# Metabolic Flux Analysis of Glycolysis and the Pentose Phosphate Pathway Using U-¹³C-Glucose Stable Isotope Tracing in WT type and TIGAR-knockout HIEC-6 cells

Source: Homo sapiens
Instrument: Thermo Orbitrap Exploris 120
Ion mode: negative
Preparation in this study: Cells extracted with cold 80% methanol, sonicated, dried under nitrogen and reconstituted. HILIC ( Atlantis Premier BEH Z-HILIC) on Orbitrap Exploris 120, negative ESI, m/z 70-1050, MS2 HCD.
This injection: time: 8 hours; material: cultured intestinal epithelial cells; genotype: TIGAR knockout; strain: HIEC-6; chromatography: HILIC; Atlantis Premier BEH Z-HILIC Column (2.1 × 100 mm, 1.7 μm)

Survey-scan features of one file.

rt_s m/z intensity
99 143.9914 1.9e5
99 165.8373 1.8e5
99 159.9392 3.1e5
99 119.9470 2.6e5
99 163.8403 1.8e5
99 160.9355 8.0e5
99 117.9287 6.1e5
100 114.9341 3.0e5
100 73.0295 1.8e5
100 165.8373 2.3e5
101 117.9287 6.9e5
101 159.9392 3.6e5
101 114.9341 3.1e5
101 229.9298 2.8e5
101 271.9404 2.6e5
101 136.8917 5.4e5
102 168.9894 4.1e5
102 190.0543 8.0e5
103 159.9392 3.7e5
103 192.0610 3.4e5
103 289.9796 2.2e5
103 154.9474 2.1e5
103 148.0438 1.8e5
103 73.0295 1.8e5
103 118.9269 1.9e5
103 194.9058 1.6e6
103 178.0510 2.0e5
104 160.9358 8.3e5
104 117.9287 6.7e5
105 136.8917 4.5e5
105 170.8332 2.4e5
105 142.9249 2.1e5
106 160.9357 8.7e5
106 201.0255 3.6e5
106 217.0030 6.8e5
106 159.9392 3.9e5
106 114.9341 3.0e5
107 142.9249 2.4e5
108 151.0262 4.8e5
108 170.8332 2.3e5
109 136.8917 3.6e5
109 168.9894 3.5e5
109 114.9341 3.1e5
109 154.9474 2.0e5
110 142.9249 2.7e5
110 170.8332 2.6e5
111 136.8917 3.1e5
111 85.0043 2.8e5
111 114.9341 2.8e5
111 170.8332 3.2e5
111 186.1135 2.7e5
111 117.9287 6.1e5
112 168.9893 3.3e5
112 168.8362 2.1e5
113 317.9768 1.7e5
113 85.0043 3.0e5
113 201.0255 5.1e5
113 159.9392 4.6e5
114 211.9292 2.6e5
114 160.9355 1.6e6
114 143.9914 1.9e5
114 141.0170 1.5e6
115 134.8949 6.7e5
115 159.9392 5.1e5
116 168.9893 3.2e5
116 136.8917 2.7e5
116 117.9287 5.4e5
116 191.9838 4.2e5
117 142.9249 5.0e5
117 236.9713 9.0e5
117 272.0903 3.3e5
117 85.0043 2.8e5
118 267.0735 9.4e5
118 161.9360 2.1e5
119 201.0255 5.3e5
119 134.8947 6.7e5
119 85.0043 2.5e5
120 117.9287 5.5e5
120 142.9251 5.4e5
120 159.9392 6.2e5
120 170.8332 4.3e5
120 218.9583 2.1e5
120 168.9894 2.9e5
121 117.9287 4.7e5
121 85.0043 2.7e5
122 143.9915 2.0e5
122 117.9287 5.0e5
123 217.0030 9.8e5
123 170.8332 4.2e5
124 255.0978 7.9e5
125 163.8403 2.3e5
126 163.8403 2.3e5
126 165.8373 2.2e5
126 168.8362 3.4e5
126 165.0750 2.9e5
126 168.9893 3.1e5
127 159.9392 9.1e5
127 142.9249 7.9e5
127 238.9128 6.8e5
127 190.0995 4.0e5
127 117.9287 6.9e5
127 247.0782 2.3e5
127 130.0510 1.7e5
128 321.0387 7.6e5
128 142.9249 7.3e5
128 528.0919 3.4e5
128 220.1101 1.9e5
128 115.9207 1.4e6
128 341.0314 1.3e6
128 72.0091 1.0e6
128 527.0946 2.1e5
128 306.0833 1.9e5
128 190.0995 1.1e6
128 148.0485 9.3e5
128 136.8917 7.0e5
128 234.0070 2.3e5
128 236.9528 2.2e5
128 411.1411 1.8e5
129 72.0091 1.2e6
129 550.1494 1.2e6
129 340.0336 7.2e5
129 633.1502 6.2e5
129 222.0303 6.0e5
129 385.0703 5.0e5
129 632.1523 4.5e5
129 538.1936 3.9e5
129 161.9356 3.8e5
129 737.2103 3.1e5
129 322.0609 3.0e5
129 447.0858 2.6e5
129 101.9338 2.5e5
129 84.9387 1.8e5
129 115.9207 1.7e6
129 445.0915 1.4e6
129 249.0493 1.2e6
129 280.0125 1.1e6
129 202.0788 9.0e5
129 299.9355 6.9e5
129 449.0637 6.5e5
129 203.0866 6.2e5
129 319.9616 5.4e5
129 296.9367 4.6e5
129 282.0081 4.1e5
129 738.2090 3.6e5
129 820.2121 2.4e5
129 427.1188 2.3e5
129 321.9587 2.0e5
129 237.9164 1.9e5
129 236.1054 1.7e5
129 98.9392 1.7e5
129 159.9392 8.6e5
129 117.9287 8.2e5
129 297.9386 5.2e5
129 433.1356 4.1e5
129 201.9966 3.8e5
129 421.0471 3.7e5
129 72.0091 1.1e6
129 367.1065 6.1e5
129 224.0277 3.6e5
129 281.0104 3.1e5
129 201.0709 3.1e5
129 165.0689 2.4e5
129 832.1672 1.9e5
129 269.1395 1.8e5
130 256.9659 2.5e5
130 715.1537 2.1e5
130 620.1965 1.7e5
130 142.9250 8.1e5
130 236.0227 1.8e5
130 246.0748 1.7e6
130 117.9287 6.8e5
130 299.0210 4.1e5
130 114.9493 3.5e5
130 115.0401 2.9e5
130 73.0295 2.1e5
130 103.0401 1.7e5
131 85.0043 3.1e5
132 316.9871 2.6e5
132 141.9286 1.9e5
133 304.9791 4.0e5
133 141.0170 1.3e6
133 168.8362 3.9e5
133 211.9292 1.8e5
133 142.9250 6.8e5
134 165.0751 5.7e5
135 147.0452 5.9e5
135 317.1483 6.0e5
135 412.1048 5.2e5
135 209.1547 6.5e5
135 188.0459 4.1e5
135 411.1071 1.8e5
135 253.1445 3.2e5
136 160.9357 1.3e6
136 208.0649 8.7e5
136 388.0604 7.7e5
136 365.1669 3.9e5
136 288.0766 3.7e5
136 153.0306 3.2e5
136 243.0622 9.7e5
136 215.0649 7.1e5
136 114.9341 5.1e5
136 483.1782 4.5e5
136 293.1753 3.0e5
136 202.0383 2.2e5
136 684.2738 2.1e5
136 318.1050 1.7e5
136 601.2728 1.6e5
136 100.9336 1.6e6
136 377.1227 1.6e6
136 448.1963 1.3e6
136 117.9287 1.1e6
136 283.0027 7.9e5
136 531.1968 7.8e5
136 381.0950 6.3e5
136 188.0460 5.5e5
136 530.1994 5.5e5
136 379.1179 5.4e5
136 265.1479 4.2e5
136 247.0260 3.9e5
136 263.9542 3.9e5
136 240.9921 3.8e5
136 359.1499 3.6e5
136 343.1723 2.3e5
136 101.9337 2.3e5
136 236.1054 2.2e5
136 504.2634 1.9e5
136 436.2404 1.7e5
136 482.1807 1.7e5
136 380.0972 1.7e5
136 307.0472 1.6e6
136 115.9207 1.3e6
136 246.0282 9.2e5
136 202.0788 8.8e5
136 265.0366 6.6e5
136 222.9816 6.5e5
136 306.0493 6.2e5
136 195.9058 5.1e5
136 299.1378 4.3e5
136 319.0972 4.0e5
136 201.0710 3.6e5
136 146.9660 3.1e5
136 336.1102 3.1e5
136 450.1905 2.5e5
136 231.1350 2.2e5
136 602.2706 2.1e5
136 683.2760 1.9e5
137 317.1017 9.9e5
137 285.9772 6.1e5
137 353.0782 5.9e5
137 265.9512 5.1e5
137 298.1296 3.3e5
137 697.2276 3.1e5
137 355.0737 2.8e5
137 696.2294 2.6e5
137 612.2022 2.2e5
137 267.9489 2.2e5
137 192.9114 2.0e5
137 190.0431 1.8e5
137 441.1530 1.7e5
137 203.0866 6.6e5
137 262.9524 4.5e5
137 168.9894 3.3e5
137 613.2002 3.1e5
137 272.0990 2.7e5
137 118.9270 2.7e5
137 459.1259 2.5e5
137 284.9998 2.1e5
137 168.0122 1.7e5
137 308.0506 2.1e5
138 460.1234 4.2e5
138 542.1264 1.7e5
139 120.0316 2.0e5
140 141.0169 1.2e6
140 159.9392 7.0e5
140 85.0043 3.1e5
140 165.8373 2.7e5
141 155.0462 1.7e5
141 216.8538 1.7e5
142 141.0169 1.3e6
142 170.8332 7.2e5
142 163.8403 3.7e5
142 116.9725 2.8e5
142 189.0339 1.8e5
142 211.9292 2.5e5
142 142.9249 4.8e5
142 168.8362 4.6e5
142 132.0125 3.5e5
143 165.8373 4.0e5
143 163.8403 3.8e5
143 242.0782 2.3e5
143 149.9191 1.8e5
143 224.9067 1.3e6
143 132.0125 1.2e6
143 181.0506 2.3e5
143 117.9287 5.1e5
144 125.8747 7.6e5
144 115.9207 1.9e5
144 248.9511 4.7e5
145 168.0246 3.2e5
145 214.0156 5.8e5
145 149.9191 3.7e5
145 148.9213 3.2e5
145 287.9024 2.0e5
145 247.9533 1.8e5
145 260.8834 1.5e6
145 189.9711 3.4e5
145 356.9286 3.0e5
145 384.9452 2.2e5
145 358.9239 2.1e5
145 264.8774 2.0e5
145 383.9475 1.9e5
145 359.9232 9.1e5
145 131.0907 6.7e5
145 136.8920 3.8e5
146 287.0142 1.3e6
146 166.0179 9.2e5
146 149.9191 2.8e5
146 226.9037 9.9e5
146 117.9287 5.7e5
146 454.9695 4.8e5
146 168.0246 4.3e5
146 127.8717 3.8e5
146 321.9498 6.2e5
146 203.0825 5.6e5
146 216.9900 5.0e5
146 381.9708 7.3e5
146 319.0271 3.0e5
147 125.8747 1.2e6
147 383.0201 2.1e5
147 320.9519 1.8e5
147 453.0443 9.0e5
147 355.0034 3.0e5
147 275.0370 2.4e5
147 223.9088 2.0e5
147 533.1220 2.0e5
147 380.0458 1.3e6
147 451.1192 1.2e6
147 285.0893 1.2e6
147 320.0248 7.2e5
147 246.0281 5.8e5
147 265.9512 3.1e5
147 283.0027 2.9e5
147 188.0460 2.9e5
147 265.1479 2.8e5
147 293.1754 2.7e5
147 531.1970 2.7e5
147 288.0765 2.6e5
147 236.1054 1.9e5
147 215.0645 1.7e5
147 236.0598 1.7e5
148 212.0904 1.1e6
148 208.0559 9.3e5
148 449.1939 8.8e5
148 338.9950 7.8e5
148 377.1227 5.4e5
148 317.1017 5.2e5
148 316.8900 3.2e5
148 262.9525 3.2e5
148 353.0782 2.8e5
148 238.0665 2.6e5
148 450.1215 2.5e5
148 248.0237 2.4e5
148 176.8953 2.2e5
148 324.0475 1.7e5
148 100.9336 1.6e6
148 115.9207 1.3e6
148 222.9816 4.1e5
148 306.0493 3.3e5
148 263.9541 2.6e5
148 94.9808 2.5e5
148 118.9269 2.1e5
148 319.0972 2.0e5
148 168.0121 1.8e5
148 381.0951 1.8e5
148 460.1235 1.8e5
148 379.1173 1.7e5
148 283.1639 1.5e6
148 307.0472 1.0e6
148 117.9287 7.7e5
148 209.1547 6.1e5
148 448.1963 3.7e5
148 247.0260 3.0e5
148 253.1445 2.8e5
148 171.0775 2.4e5
148 101.9338 1.9e5
148 202.0788 7.9e5
148 136.8917 6.7e5
148 428.9965 5.3e5
148 522.1891 4.4e5
148 524.1141 3.8e5
148 114.9341 3.5e5
148 265.0366 3.3e5
148 157.0367 3.2e5
148 285.9772 3.0e5
148 201.0709 2.7e5
148 521.1917 2.6e5
148 215.0678 2.3e5
148 131.0844 2.1e5
148 241.0074 2.1e5
149 427.0714 6.1e5
